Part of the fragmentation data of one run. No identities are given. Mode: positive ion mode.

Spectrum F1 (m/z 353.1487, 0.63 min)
56.9655 (3.4), 133.0175 (3.2), 151.0282 (3.8), 189.0431 (12.3),
191.0592 (48.5), 209.0694 (14.0), 219.0544 (100.0), 220.0579 (3.1),
237.0652 (6.0), 275.0940 (3.4), 307.1415 (18.0)

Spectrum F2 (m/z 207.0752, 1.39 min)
84.9599 (2.1), 148.0293 (2.4), 149.0589 (3.9), 161.0712 (2.1),
165.1270 (2.2), 179.0713 (11.5), 180.0644 (12.5), 184.9687 (5.1),
193.8304 (2.1), 207.0747 (100.0)

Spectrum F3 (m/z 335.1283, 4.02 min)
79.0180 (3.3), 136.0266 (4.0), 150.1025 (16.9), 164.0812 (21.6),
198.1030 (5.3), 204.0434 (22.5), 212.0489 (3.7), 241.9163 (3.3),
295.0617 (100.0), 335.1285 (92.9)

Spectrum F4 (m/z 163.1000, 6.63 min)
71.9296 (3.6), 72.9374 (28.7), 90.9476 (12.6), 100.0242 (7.0),
105.0335 (14.2), 113.9637 (100.0), 131.9742 (40.8), 133.9534 (3.5),
154.9902 (3.8), 163.0976 (32.3)

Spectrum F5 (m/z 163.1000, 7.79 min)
71.9294 (3.6), 72.9374 (31.4), 90.9478 (12.2), 112.9665 (3.9),
113.9637 (100.0), 122.0712 (3.6), 131.9742 (44.0), 154.9901 (4.3),
163.0976 (43.9)

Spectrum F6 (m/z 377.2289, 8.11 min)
57.0704 (100.0), 91.9144 (4.6), 100.0756 (14.9), 156.1383 (70.1)

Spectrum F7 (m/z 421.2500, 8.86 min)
51.9547 (3.0), 126.1211 (4.0), 230.0342 (3.3), 335.1682 (21.1),
337.1820 (20.9), 339.1977 (8.3), 355.1946 (21.6), 357.2088 (100.0),
375.2210 (37.9), 380.2227 (4.4)

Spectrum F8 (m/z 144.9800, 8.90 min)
62.9295 (17.1), 103.9556 (10.3), 121.9662 (100.0), 144.9821 (5.5)

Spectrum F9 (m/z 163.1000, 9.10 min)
72.9375 (27.6), 90.9477 (8.1), 105.0333 (4.0), 113.9637 (82.2),
122.0714 (10.7), 123.0789 (6.6), 131.9743 (38.3), 154.9898 (5.0),
163.0978 (100.0)

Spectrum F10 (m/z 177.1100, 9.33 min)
66.9835 (44.0), 88.0217 (71.0), 89.0597 (85.6), 108.0551 (53.1),
134.0710 (59.3), 135.0668 (68.2), 136.0866 (100.0), 150.0924 (57.6)

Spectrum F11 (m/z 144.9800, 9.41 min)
62.9295 (16.9), 103.9556 (10.9), 121.9662 (100.0), 144.9823 (4.4)

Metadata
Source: Homo sapiens
Acquired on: Q Exactive
Material: saliva
Time: 10:00 h
Extract: 80% methanol
Title: SEED - Saliva Dataset
